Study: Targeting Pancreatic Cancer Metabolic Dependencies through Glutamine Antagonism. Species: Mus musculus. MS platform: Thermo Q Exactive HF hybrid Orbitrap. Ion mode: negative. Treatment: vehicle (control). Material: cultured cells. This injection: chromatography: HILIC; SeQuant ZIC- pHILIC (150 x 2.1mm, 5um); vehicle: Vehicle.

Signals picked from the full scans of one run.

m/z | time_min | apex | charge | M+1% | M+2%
114.900 | 14.45 | 2.8e4 | - | - | -
184.939 | 14.47 | 1.1e5 | - | - | -
78.945 | 14.47 | 1.1e5 | - | - | -
185.030 | 14.47 | 9.3e4 | - | - | -
336.886 | 14.47 | 7.1e4 | - | - | -
94.962 | 14.47 | 7.0e4 | - | - | -
94.996 | 14.47 | 6.2e4 | - | - | -
294.879 | 14.47 | 5.7e4 | - | - | -
326.980 | 14.47 | 4.4e4 | - | - | -
121.967 | 14.47 | 3.4e4 | - | - | -
238.909 | 14.47 | 3.4e4 | - | - | -
176.892 | 14.47 | 3.3e4 | - | - | -
324.918 | 14.49 | 1.2e5 | - | - | -
276.894 | 14.49 | 6.7e4 | - | - | -
118.950 | 14.49 | 5.9e4 | - | - | -
330.901 | 14.49 | 3.9e4 | - | - | -
121.923 | 14.49 | 3.5e4 | - | - | -
78.056 | 14.49 | 3.3e4 | - | - | -
156.935 | 14.49 | 2.8e4 | - | - | -
312.890 | 14.51 | 1.5e5 | - | - | -
134.864 | 14.51 | 4.5e4 | - | - | -
384.884 | 14.51 | 4.4e4 | - | - | -
78.033 | 14.51 | 3.3e4 | - | - | -
154.974 | 14.51 | 2.8e4 | - | - | -
96.951 | 14.53 | 1.3e5 | - | - | -
185.030 | 14.53 | 1.3e5 | - | - | -
106.040 | 14.53 | 8.7e4 | - | - | -
78.055 | 14.53 | 3.4e4 | - | - | -
121.965 | 14.53 | 3.4e4 | - | - | -
91.037 | 14.53 | 3.2e4 | - | - | -
174.905 | 14.53 | 3.1e4 | - | - | -
174.989 | 14.53 | 2.9e4 | - | - | -
96.986 | 14.55 | 1.5e5 | - | - | -
78.971 | 14.55 | 1.0e5 | - | - | -
282.962 | 14.55 | 7.3e4 | - | - | -
94.996 | 14.55 | 7.1e4 | - | - | -
96.950 | 14.55 | 5.6e4 | - | - | -
282.952 | 14.55 | 4.8e4 | - | - | -
402.010 | 14.58 | 7.6e4 | 1 | 10 | -
121.943 | 14.58 | 4.4e4 | - | - | -
158.943 | 14.58 | 4.1e4 | - | - | -
175.946 | 14.58 | 3.9e4 | - | - | -
235.912 | 14.58 | 3.8e4 | - | - | -
121.921 | 14.58 | 3.5e4 | - | - | -
149.008 | 14.58 | 3.5e4 | - | - | -
78.054 | 14.58 | 2.7e4 | - | - | -
426.021 | 14.60 | 4.4e4 | - | - | -
340.939 | 14.62 | 7.7e4 | - | - | -
220.899 | 14.62 | 4.2e4 | - | - | -
121.942 | 14.62 | 4.0e4 | - | - | -
227.941 | 14.62 | 3.0e4 | - | - | -
78.043 | 14.62 | 2.8e4 | - | - | -
288.958 | 14.64 | 5.1e4 | - | - | -
196.928 | 14.64 | 4.6e4 | - | - | -
366.936 | 14.64 | 4.4e4 | - | - | -
82.953 | 14.64 | 3.6e4 | - | - | -
158.943 | 14.64 | 3.4e4 | - | - | -
78.032 | 14.64 | 3.4e4 | - | - | -
304.918 | 14.64 | 3.2e4 | - | - | -
121.964 | 14.64 | 3.0e4 | - | - | -
121.919 | 14.64 | 2.8e4 | - | - | -
338.066 | 14.66 | 1.3e5 | 1 | 9 | -
184.940 | 14.66 | 1.2e5 | - | - | -
78.971 | 14.66 | 8.4e4 | - | - | -
94.963 | 14.66 | 7.1e4 | - | - | -
146.045 | 14.66 | 6.4e4 | - | - | -
118.998 | 14.66 | 3.0e4 | - | - | -
158.943 | 14.71 | 3.4e4 | - | - | -
154.946 | 14.71 | 2.8e4 | - | - | -
96.985 | 14.73 | 1.0e5 | - | - | -
96.951 | 14.73 | 1.0e5 | - | - | -
172.957 | 14.73 | 9.9e4 | - | - | -
194.868 | 14.73 | 7.8e4 | - | - | -
78.945 | 14.73 | 7.5e4 | - | - | -
78.044 | 14.73 | 2.6e4 | - | - | -
165.018 | 14.75 | 8.4e4 | - | - | -
78.055 | 14.75 | 3.1e4 | - | - | -
132.867 | 14.77 | 1.1e5 | - | - | -
236.023 | 14.77 | 1.0e5 | - | - | -
134.864 | 14.77 | 5.6e4 | - | - | -
121.944 | 14.77 | 3.8e4 | - | - | -
121.921 | 14.77 | 3.0e4 | - | - | -
91.005 | 14.79 | 4.0e4 | - | - | -
191.019 | 14.81 | 1.2e5 | - | - | -
573.148 | 14.81 | 3.7e4 | - | - | -
94.997 | 14.84 | 6.6e4 | - | - | -
611.423 | 14.84 | 2.7e4 | - | - | -
106.040 | 14.86 | 1.3e5 | - | - | -
94.963 | 14.86 | 6.8e4 | - | - | -
121.944 | 14.86 | 2.8e4 | - | - | -
305.569 | 14.88 | 1.2e5 | - | - | -
610.868 | 14.88 | 3.0e4 | 1 | 20 | -
168.980 | 14.90 | 1.2e5 | - | - | -
633.125 | 14.90 | 1.1e5 | 1 | 22 | -
306.066 | 14.90 | 4.7e4 | - | - | -
272.088 | 14.90 | 3.1e4 | - | - | -
610.876 | 14.90 | 3.0e4 | 1 | 20 | -
714.242 | 14.90 | 2.8e4 | 1 | 26 | -
572.145 | 14.92 | 1.8e5 | - | - | -
275.088 | 14.92 | 1.7e5 | 1 | 7 | -
